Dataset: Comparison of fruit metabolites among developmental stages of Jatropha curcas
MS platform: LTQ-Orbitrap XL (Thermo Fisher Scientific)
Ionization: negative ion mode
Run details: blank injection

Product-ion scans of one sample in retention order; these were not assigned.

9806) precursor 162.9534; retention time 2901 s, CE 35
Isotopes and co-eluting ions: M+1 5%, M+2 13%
(127.033, 100)
(125.031, 77)

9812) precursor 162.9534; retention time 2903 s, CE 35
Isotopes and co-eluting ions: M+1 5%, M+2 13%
(126.974, 95)
(125.039, 100)
(118.960, 2)

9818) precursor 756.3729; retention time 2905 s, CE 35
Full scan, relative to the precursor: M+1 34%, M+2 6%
(720.304, 2)
(718.327, 2)
(717.406, 10)
(711.437, 3)
(702.356, 8)
(701.396, 15)
(347.837, 100)
(304.166, 47)

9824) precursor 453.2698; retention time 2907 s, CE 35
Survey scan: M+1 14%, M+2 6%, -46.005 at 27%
(434.981, 6)
(407.234, 100)

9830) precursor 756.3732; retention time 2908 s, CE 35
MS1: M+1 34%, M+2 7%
(738.129, 4)
(719.500, 4)
(718.696, 2)
(717.070, 2)
(702.575, 7)
(701.609, 34)
(479.341, 2)
(347.943, 100)
(347.297, 23)
(311.250, 4)
(304.072, 53)

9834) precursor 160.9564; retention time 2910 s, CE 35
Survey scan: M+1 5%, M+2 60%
(125.022, 100)

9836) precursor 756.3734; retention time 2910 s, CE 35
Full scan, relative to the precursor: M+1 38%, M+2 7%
(719.953, 3)
(717.358, 5)
(710.341, 2)
(702.621, 11)
(701.637, 27)
(699.702, 2)
(528.477, 3)
(479.087, 3)
(425.991, 3)
(347.826, 100)
(304.138, 34)

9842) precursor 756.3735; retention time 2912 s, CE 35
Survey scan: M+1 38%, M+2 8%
(717.855, 3)
(717.225, 7)
(702.561, 11)
(701.477, 17)
(347.882, 100)
(304.179, 39)

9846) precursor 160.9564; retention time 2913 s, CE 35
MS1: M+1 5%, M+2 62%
(124.959, 100)

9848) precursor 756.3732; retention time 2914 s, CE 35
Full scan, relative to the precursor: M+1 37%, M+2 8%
(738.550, 3)
(717.325, 5)
(702.768, 6)
(702.160, 8)
(701.559, 22)
(426.243, 2)
(347.990, 100)
(346.904, 11)
(304.204, 37)
(293.367, 4)

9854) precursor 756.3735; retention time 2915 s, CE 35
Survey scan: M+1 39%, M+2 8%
(717.330, 6)
(702.629, 13)
(701.630, 14)
(347.825, 100)
(304.090, 34)
(292.967, 2)

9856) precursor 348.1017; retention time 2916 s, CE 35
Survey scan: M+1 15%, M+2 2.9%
(304.042, 83)
(207.021, 100)

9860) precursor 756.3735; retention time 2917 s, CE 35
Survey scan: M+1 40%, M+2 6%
(702.521, 16)
(701.421, 16)
(347.889, 100)
(304.067, 32)

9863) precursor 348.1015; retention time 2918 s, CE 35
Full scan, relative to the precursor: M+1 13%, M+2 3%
(304.075, 79)
(207.132, 100)

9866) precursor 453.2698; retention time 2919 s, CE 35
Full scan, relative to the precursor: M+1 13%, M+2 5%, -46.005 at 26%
(435.159, 5)
(407.247, 100)

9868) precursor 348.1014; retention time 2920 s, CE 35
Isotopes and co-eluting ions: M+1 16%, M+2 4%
(304.053, 83)
(207.174, 100)

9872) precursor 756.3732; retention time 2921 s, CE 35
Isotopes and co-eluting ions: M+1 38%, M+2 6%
(738.298, 3)
(717.147, 9)
(702.528, 10)
(701.516, 22)
(347.862, 100)
(311.334, 2)
(304.086, 37)

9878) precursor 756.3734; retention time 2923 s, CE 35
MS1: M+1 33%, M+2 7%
(717.570, 4)
(702.586, 6)
(701.571, 18)
(426.282, 3)
(347.846, 100)
(304.015, 45)
(255.013, 2)

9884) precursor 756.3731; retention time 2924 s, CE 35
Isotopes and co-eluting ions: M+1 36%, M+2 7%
(737.493, 2)
(720.505, 2)
(717.120, 3)
(702.637, 7)
(701.546, 15)
(700.495, 3)
(347.826, 100)
(311.364, 2)
(304.127, 43)
(293.214, 2)

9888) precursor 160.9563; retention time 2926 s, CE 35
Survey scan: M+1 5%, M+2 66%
(125.081, 100)

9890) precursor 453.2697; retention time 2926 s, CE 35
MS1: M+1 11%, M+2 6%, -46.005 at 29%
(434.951, 6)
(407.262, 100)

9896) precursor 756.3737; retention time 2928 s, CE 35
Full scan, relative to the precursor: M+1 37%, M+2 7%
(738.054, 4)
(720.373, 3)
(717.331, 4)
(702.799, 12)
(701.866, 21)
(701.114, 5)
(348.010, 100)
(347.350, 15)
(304.090, 47)

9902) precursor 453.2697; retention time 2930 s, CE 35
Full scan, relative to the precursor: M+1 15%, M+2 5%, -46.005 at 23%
(434.981, 6)
(407.256, 100)

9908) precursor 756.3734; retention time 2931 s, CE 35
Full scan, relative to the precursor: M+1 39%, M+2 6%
(717.354, 6)
(710.683, 2)
(702.595, 12)
(701.665, 16)
(426.206, 3)
(348.002, 100)
(347.360, 9)
(304.158, 42)

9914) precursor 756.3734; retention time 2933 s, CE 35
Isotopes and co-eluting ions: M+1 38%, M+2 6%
(718.664, 3)
(717.505, 10)
(702.513, 10)
(701.426, 20)
(347.961, 100)
(304.213, 35)

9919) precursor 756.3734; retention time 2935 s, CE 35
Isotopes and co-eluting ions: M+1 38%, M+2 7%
(737.544, 3)
(717.194, 6)
(702.427, 11)
(701.544, 15)
(347.768, 100)
(304.122, 41)

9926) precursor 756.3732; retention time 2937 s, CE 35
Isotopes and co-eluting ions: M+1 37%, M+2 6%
(717.629, 4)
(702.573, 4)
(701.610, 28)
(454.050, 3)
(426.300, 2)
(347.814, 100)
(347.113, 11)
(341.339, 2)
(311.155, 3)
(304.162, 42)
(293.366, 3)

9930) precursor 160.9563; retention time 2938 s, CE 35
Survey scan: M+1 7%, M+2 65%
(125.044, 100)

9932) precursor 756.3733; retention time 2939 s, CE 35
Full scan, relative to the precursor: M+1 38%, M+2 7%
(717.608, 5)
(711.653, 2)
(702.595, 13)
(701.430, 19)
(347.973, 100)
(347.120, 9)
(304.178, 32)
(293.050, 4)

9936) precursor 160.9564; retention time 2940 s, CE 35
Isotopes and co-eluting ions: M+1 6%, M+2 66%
(125.031, 100)

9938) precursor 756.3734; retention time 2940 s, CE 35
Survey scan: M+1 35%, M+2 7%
(739.012, 2)
(710.488, 3)
(702.627, 13)
(701.458, 17)
(479.266, 2)
(426.415, 2)
(425.781, 3)
(347.992, 100)
(347.325, 15)
(311.290, 7)
(304.154, 41)

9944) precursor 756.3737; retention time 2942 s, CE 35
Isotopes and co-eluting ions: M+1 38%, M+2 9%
(737.465, 5)
(717.404, 8)
(702.538, 13)
(701.563, 29)
(502.599, 3)
(479.186, 2)
(454.197, 3)
(347.958, 100)
(304.153, 40)
(293.357, 4)

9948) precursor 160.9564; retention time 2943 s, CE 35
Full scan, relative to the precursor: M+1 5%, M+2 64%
(125.035, 100)

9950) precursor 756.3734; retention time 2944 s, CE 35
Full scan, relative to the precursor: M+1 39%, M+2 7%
(720.244, 3)
(719.289, 4)
(717.286, 6)
(702.541, 9)
(701.649, 38)
(699.819, 3)
(426.298, 3)
(347.999, 100)
(347.308, 13)
(304.014, 31)

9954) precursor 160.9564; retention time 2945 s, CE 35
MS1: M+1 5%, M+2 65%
(125.049, 100)

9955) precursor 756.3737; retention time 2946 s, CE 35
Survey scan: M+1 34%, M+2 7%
(719.473, 2)
(717.383, 5)
(702.553, 12)
(701.609, 20)
(698.375, 2)
(347.886, 100)
(304.159, 40)
(293.247, 2)

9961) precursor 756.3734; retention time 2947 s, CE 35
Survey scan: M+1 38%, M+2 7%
(738.271, 3)
(719.479, 2)
(717.340, 5)
(711.626, 2)
(702.551, 17)
(701.514, 27)
(683.390, 4)
(347.861, 100)
(311.036, 2)
(304.107, 34)

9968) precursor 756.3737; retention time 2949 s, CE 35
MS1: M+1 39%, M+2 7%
(738.267, 2)
(717.391, 3)
(702.665, 9)
(701.563, 21)
(692.678, 3)
(426.049, 2)
(348.005, 100)
(347.314, 21)
(304.123, 38)

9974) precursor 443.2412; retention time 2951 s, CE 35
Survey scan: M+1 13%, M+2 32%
(425.252, 39)
(407.263, 100)
(405.313, 4)
(399.335, 14)
(388.471, 3)
(385.119, 5)
(382.906, 6)
(380.368, 3)
(313.259, 5)
(291.210, 3)
(277.241, 6)
(243.205, 3)
(225.207, 2)
(223.076, 4)
(220.979, 32)
(219.031, 5)
(163.150, 6)

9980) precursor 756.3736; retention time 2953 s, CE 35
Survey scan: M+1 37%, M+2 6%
(738.272, 3)
(737.636, 3)
(711.475, 2)
(702.570, 9)
(701.594, 14)
(347.911, 100)
(347.179, 6)
(304.191, 34)
